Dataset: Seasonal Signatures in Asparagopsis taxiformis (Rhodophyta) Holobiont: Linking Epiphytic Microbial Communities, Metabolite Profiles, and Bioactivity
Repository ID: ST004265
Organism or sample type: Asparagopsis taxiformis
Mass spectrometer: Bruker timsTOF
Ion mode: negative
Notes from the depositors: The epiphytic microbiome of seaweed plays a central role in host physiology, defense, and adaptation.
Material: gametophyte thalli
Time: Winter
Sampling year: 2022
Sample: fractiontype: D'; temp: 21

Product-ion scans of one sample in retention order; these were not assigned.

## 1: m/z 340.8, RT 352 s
126.9 -> 1000
126.9 -> 516

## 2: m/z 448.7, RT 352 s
126.9 -> 1000

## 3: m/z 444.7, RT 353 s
126.9 -> 1000

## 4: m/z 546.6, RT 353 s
126.9 -> 1000

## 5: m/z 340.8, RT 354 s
126.9 -> 1000

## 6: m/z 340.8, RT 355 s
126.9 -> 1000

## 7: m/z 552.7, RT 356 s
126.9 -> 1000
310.9 -> 841
312.9 -> 824
222.9 -> 522
266.9 -> 505
294.9 -> 461
250.9 -> 412
334.8 -> 352
362.8 -> 352
296.9 -> 324
295.9 -> 319
375.8 -> 275
332.8 -> 269
233.0 -> 253
390.8 -> 247
288.9 -> 209
446.7 -> 209
268.9 -> 203

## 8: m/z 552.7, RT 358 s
126.9 -> 1000
312.9 -> 976
310.9 -> 792
296.9 -> 730
311.9 -> 681
294.9 -> 521
362.8 -> 497
266.9 -> 454
310.9 -> 374
334.8 -> 319
370.9 -> 319
332.8 -> 301
313.9 -> 276
171.0 -> 258
240.9 -> 258
268.9 -> 258
552.7 -> 227

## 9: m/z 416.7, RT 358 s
126.9 -> 1000
400.9 -> 353

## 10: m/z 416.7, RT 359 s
126.9 -> 1000

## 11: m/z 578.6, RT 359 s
113.0 -> 1000

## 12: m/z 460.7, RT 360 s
126.9 -> 1000
